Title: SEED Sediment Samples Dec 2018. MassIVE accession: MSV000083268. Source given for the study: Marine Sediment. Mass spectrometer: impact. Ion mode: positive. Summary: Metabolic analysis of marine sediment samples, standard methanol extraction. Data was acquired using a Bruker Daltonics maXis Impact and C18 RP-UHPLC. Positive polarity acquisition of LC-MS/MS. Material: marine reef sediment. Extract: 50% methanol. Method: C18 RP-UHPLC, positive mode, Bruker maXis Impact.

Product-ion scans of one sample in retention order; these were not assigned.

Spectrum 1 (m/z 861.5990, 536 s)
307.2601   1
337.3146   1
338.3179   1
861.5981   100

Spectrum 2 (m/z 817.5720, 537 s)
338.3125   1
817.5721   100

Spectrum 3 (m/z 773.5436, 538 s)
337.3153   1
338.3152   1
633.1497   1
635.1495   1
773.5447   100

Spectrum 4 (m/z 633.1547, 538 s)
223.0638   6
225.0539   5
299.0638   3
301.0578   4
355.0732   4
356.0703   5
357.0694   11
358.0704   3
361.0258   3
633.1551   100

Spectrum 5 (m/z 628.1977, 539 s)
223.0644   53
225.0435   17
266.9987   25
281.0504   22
285.0099   24
299.0610   33
355.0718   100
356.0710   41
357.0704   16
371.1004   16

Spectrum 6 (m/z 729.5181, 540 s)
184.8865   1
242.9491   1
307.2617   1
337.3110   1
338.3110   2
339.3212   1
685.4447   1
727.4977   1
729.5182   100

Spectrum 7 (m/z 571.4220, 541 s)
284.2944   12
295.0751   4
311.2932   10
312.3306   4
313.3320   4
568.5701   25
569.3151   4
569.5770   11
571.4202   100

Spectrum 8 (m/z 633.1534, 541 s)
149.0439   4
223.0558   4
225.0585   6
337.3114   10
343.0184   5
355.0768   7
356.0713   8
357.0706   12
633.1536   100

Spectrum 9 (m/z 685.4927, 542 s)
284.8154   4
307.2667   5
353.2911   2
381.2965   3
685.4937   100

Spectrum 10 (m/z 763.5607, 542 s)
103.0767   1
763.5622   100

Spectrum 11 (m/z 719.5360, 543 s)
140.0694   1
162.9080   1
342.7756   1
719.5353   100

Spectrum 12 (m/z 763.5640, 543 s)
307.2686   9
760.4634   5
761.5449   8
763.5602   100

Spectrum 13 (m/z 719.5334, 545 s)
177.1114   1
284.8213   2
719.5344   100

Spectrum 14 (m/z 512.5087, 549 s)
88.0769   4
256.2651   100
257.2664   20
274.2770   13
283.2649   87
284.2689   19
510.3511   8
510.8488   5
512.5082   76

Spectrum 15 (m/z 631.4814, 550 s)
207.0357   2
223.0659   3
227.2017   2
284.8129   4
355.0793   3
356.0734   2
393.2976   4
413.2755   4
631.4807   100

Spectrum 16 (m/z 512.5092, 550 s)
256.2656   100
257.2673   11
274.2763   7
283.2655   61
284.2702   20
512.5083   67

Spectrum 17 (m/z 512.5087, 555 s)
102.0917   5
228.2327   7
256.2654   100
257.2703   17
283.2653   90
284.2679   19
311.2959   9
512.5091   93

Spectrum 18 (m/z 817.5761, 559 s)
162.9081   2
190.9033   1
227.2033   1
284.8147   1
285.8167   2
307.2665   1
817.5747   100

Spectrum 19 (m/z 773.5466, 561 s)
184.8883   1
227.2054   1
284.8150   1
719.1313   1
773.5475   100

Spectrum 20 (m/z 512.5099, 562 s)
102.0918   5
228.2345   8
256.2657   100
257.2682   12
274.2776   7
275.2758   7
283.2660   75
284.2680   20
311.2992   8
512.5093   76

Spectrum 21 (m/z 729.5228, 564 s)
184.8882   2
284.8144   1
685.4509   3
686.4474   1
729.5229   100

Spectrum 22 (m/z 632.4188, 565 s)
140.0670   1
184.8897   2
227.2019   13
228.2040   2
632.4182   100

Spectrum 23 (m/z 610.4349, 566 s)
184.8917   11
227.2017   100
228.2050   25
283.2641   9
284.8163   6

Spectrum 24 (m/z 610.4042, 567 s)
109.1012   1
162.9099   1
206.8944   1
227.2020   11
228.2059   2
242.8465   1
283.2677   1
284.8167   1
355.0735   1
610.4053   100

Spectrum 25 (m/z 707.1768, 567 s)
223.0629   4
284.8139   2
299.0623   2
300.0622   2
301.0659   3
343.0186   3
355.0728   5
356.0786   3
357.0711   4
707.1770   100

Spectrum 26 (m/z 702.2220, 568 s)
223.0650   38
281.0523   31
297.0825   18
299.0657   29
341.0234   22
355.0724   100
356.0734   24
371.1055   15
429.0926   18
430.0891   19

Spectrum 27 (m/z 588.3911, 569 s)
184.8909   1
227.2027   11
228.2062   2
558.0226   2
559.0190   1
588.3900   100

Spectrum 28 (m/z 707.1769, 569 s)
140.0677   4
184.8902   4
281.0519   4
285.8137   4
307.2665   10
356.0707   5
359.0342   4
588.3920   6
588.8879   4
707.1763   100

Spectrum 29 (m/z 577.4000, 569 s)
227.2030   100
228.2053   19
575.3778   4

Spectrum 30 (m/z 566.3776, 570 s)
95.0884   1
227.2027   10
228.2034   2
282.2818   1
284.2936   1
284.8224   1
310.3113   1
311.2968   1
312.3250   1
566.3773   100

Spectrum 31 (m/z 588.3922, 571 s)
184.8891   4
227.2025   13
284.8187   4
315.1877   3
342.7680   3
475.9905   4
558.0223   10
586.0500   4
586.3677   3
588.3903   100

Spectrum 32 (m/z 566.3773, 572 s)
184.8917   2
227.2033   7
228.2054   1
283.2679   1
284.3004   2
284.8161   2
311.2959   3
312.3267   1
564.6085   1
566.3770   100

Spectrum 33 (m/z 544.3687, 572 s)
102.0897   1
184.8912   3
227.2025   14
228.2083   2
256.2648   1
283.2635   2
311.2869   2
312.2932   1
541.5386   1
544.3631   100

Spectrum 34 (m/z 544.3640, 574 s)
227.2019   5
228.2083   1
256.2641   1
284.8172   1
312.2969   1
541.5391   2
544.3632   100

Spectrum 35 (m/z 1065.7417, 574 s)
140.0672   1
190.9008   2
227.1997   3
1065.7430   100

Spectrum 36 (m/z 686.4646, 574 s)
180.8757   6
223.0667   7
284.8212   8
342.7696   7
355.0681   10
359.0308   7
537.3392   22
537.8310   9
538.3384   9
686.4656   100

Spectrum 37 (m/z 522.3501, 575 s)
190.9013   4
227.1999   6
519.3398   2
522.3500   100

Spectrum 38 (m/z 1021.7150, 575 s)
227.2010   2
228.2047   1
1021.7129   100

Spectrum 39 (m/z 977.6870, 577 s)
227.2025   2
228.2042   1
977.6865   100

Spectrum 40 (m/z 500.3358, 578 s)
162.9087   11
284.8170   11
500.3354   100

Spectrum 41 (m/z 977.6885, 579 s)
140.0677   1
227.2004   2
228.2049   2
284.8152   1
286.8135   1
546.6527   1
974.7573   1
977.6873   100

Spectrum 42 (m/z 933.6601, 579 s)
227.2021   3
228.2060   1
933.6605   100

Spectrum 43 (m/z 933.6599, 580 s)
227.2022   2
228.2068   1
933.6594   100

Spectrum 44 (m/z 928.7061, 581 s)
227.2013   100
228.2047   14
928.7099   7

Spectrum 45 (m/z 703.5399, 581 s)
82.9448   5
184.8868   5
223.0681   8
284.8178   6
355.0745   14
429.0939   6
703.5410   100

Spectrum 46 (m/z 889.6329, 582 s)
227.2018   2
228.2056   1
889.6324   100

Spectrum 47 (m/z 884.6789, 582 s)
227.2022   100
228.2053   17
884.6790   12

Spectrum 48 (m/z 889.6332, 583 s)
227.2038   2
228.2063   1
889.6324   100

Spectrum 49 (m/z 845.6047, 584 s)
227.2020   1
228.2049   1
845.6057   100

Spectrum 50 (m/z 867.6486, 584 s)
227.2024   100
228.2070   12
864.5859   9
865.6467   27

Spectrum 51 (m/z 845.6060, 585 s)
227.2020   2
228.2054   1
845.6059   100

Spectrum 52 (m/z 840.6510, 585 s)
227.2019   100
228.2048   13
840.6464   9

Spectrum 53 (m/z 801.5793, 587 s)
227.2021   1
228.2059   1
801.5791   100

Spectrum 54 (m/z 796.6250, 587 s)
227.2022   100
228.2059   14
796.6222   6

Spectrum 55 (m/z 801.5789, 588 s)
227.2020   1
228.2043   1
801.5792   100

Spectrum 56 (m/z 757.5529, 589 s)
227.2035   1
757.5519   100

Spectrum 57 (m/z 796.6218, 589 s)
190.9019   6
227.2025   100
228.2066   10

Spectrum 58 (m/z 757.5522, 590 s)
227.2017   1
757.5524   100

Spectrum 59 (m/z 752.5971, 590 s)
227.2022   100
228.2055   15
752.5961   5

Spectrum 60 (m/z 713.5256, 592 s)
713.5253   100

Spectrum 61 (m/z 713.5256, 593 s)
713.5248   100

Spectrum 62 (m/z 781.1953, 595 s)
184.8887   6
284.8158   17
325.1654   4
342.7755   14
355.0765   7
357.0740   7
371.1016   5
373.0999   5
781.1957   100

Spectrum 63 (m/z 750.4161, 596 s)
709.3880   100
710.3928   46
711.3863   52
712.3864   16
713.3973   4

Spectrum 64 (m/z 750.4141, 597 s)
709.3888   100
710.3913   48
711.3892   57
712.3883   20

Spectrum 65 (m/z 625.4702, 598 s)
477.9919   5
540.0115   13
622.0347   100
623.0374   24
625.4709   39

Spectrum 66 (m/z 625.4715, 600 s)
477.9937   5
540.0106   13
558.0236   4
622.0350   95
623.0377   22
625.4716   100

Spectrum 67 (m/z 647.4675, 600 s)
147.1165   3
184.8887   5
235.0542   3
284.8205   3
291.1126   3
347.1790   10
441.2935   9
442.2994   5
591.4033   4
647.4659   100

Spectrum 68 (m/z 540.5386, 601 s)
256.2640   65
257.2681   17
281.2966   8
282.2816   47
283.2684   27
284.2965   35
285.3011   18
311.2960   51
312.2986   25
540.5388   100

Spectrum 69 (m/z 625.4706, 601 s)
477.9943   5
540.0106   11
558.0222   4
622.0347   100
623.0378   25

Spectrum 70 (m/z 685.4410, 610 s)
184.8874   5
190.9029   24
342.7741   8
685.4406   100

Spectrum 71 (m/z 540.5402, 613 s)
184.8926   8
256.2658   84
257.2687   15
282.2834   20
283.2657   28
284.2962   37
285.3016   12
311.2975   77
312.3001   14
540.5388   100

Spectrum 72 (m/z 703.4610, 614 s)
80.9486   5
198.8620   8
200.8596   5
208.8931   6
284.8136   18
355.0698   9
371.1050   6
703.4616   100

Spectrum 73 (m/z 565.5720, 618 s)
281.2946   18
282.2829   97
283.2833   10
284.2976   13
299.3078   17
309.3302   18
310.3134   100
311.3181   27
327.3378   20
565.5729   14

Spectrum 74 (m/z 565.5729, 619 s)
281.2979   14
282.2809   100
283.2829   25
284.2944   6
299.3080   29
309.3270   19
310.3119   90
311.3144   27
327.3377   24
565.5717   10

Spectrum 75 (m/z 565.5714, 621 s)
281.2970   17
282.2806   100
283.2845   20
299.3078   24
309.3291   17
310.3127   96
311.3149   19
327.3402   21
328.3400   5
565.5692   7

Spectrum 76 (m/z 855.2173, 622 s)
190.9042   8
281.0558   10
285.0098   7
299.0618   7
301.0573   6
355.0728   19
356.0752   16
357.0732   10
358.0676   7
855.2139   100

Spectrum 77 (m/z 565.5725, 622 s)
281.2967   18
282.2815   98
283.2845   17
299.3077   22
309.3292   21
310.3127   100
311.3152   21
327.3391   23
328.3431   7
565.5707   7

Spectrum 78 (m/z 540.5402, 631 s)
80.9484   8
256.2659   100
257.2683   14
274.2782   10
282.2848   28
283.2653   46
284.2962   65
311.2952   72
312.3021   12
540.5399   99

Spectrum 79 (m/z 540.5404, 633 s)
80.9482   7
256.2654   76
257.2718   12
274.2742   7
282.2805   15
283.2660   34
284.2956   37
311.2982   45
312.3028   10
540.5400   100

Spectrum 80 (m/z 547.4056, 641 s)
158.9650   4
193.0141   51
194.0169   8
216.9259   7
305.1395   100
306.1485   15
323.1462   7
544.3920   5
545.3790   11

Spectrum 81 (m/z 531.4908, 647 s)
80.9500   9
90.9759   3
123.0424   3
132.9884   3
158.9636   4
196.8635   3
226.9539   3
318.7916   3
426.8034   3
531.4905   100

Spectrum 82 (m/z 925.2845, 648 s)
299.0651   12
355.0716   48
356.0782   12
357.0654   7
359.0322   8
371.1075   29
372.1063   14
429.0914   16
922.0200   100
923.0218   29

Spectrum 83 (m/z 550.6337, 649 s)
158.9652   7
216.9219   5
550.6324   100

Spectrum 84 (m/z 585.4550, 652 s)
80.9466   2
82.9449   1
90.9750   1
158.9659   4
163.0001   2
216.9269   1
529.3927   6
530.3931   1
558.0259   4
585.4551   100

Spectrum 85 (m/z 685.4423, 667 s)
685.4423   100

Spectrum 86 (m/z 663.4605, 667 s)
383.1453   8
439.2066   32
440.2097   10
495.2707   100
496.2732   29
551.3340   60
552.3375   26
607.3963   36
608.4026   15
663.4589   12

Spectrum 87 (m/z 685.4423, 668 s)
685.4422   100

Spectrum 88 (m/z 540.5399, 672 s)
90.9769   8
158.9675   10
256.2654   48
274.2820   10
282.2811   8
283.2617   20
284.2963   28
311.2983   45
537.2724   9
540.5412   100

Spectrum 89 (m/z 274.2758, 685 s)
88.0728   6
106.0850   7
217.1077   5
230.1386   5
256.2667   11
274.2752   100

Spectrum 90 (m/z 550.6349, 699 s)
80.9489   5
132.9868   5
140.0674   4
158.9636   8
175.0347   5
213.0077   4
298.3498   4
550.6313   100

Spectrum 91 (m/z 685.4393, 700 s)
80.9478   1
90.9758   1
158.9626   2
162.9991   1
200.9560   1
216.9204   2
277.0687   1
294.9391   1
685.4409   100

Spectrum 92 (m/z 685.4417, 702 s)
158.9659   1
216.9231   3
226.9536   2
294.9294   1
685.4399   100

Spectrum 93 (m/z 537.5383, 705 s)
256.2626   5
281.2948   18
282.2798   100
283.2833   18
299.3056   20
300.3093   5
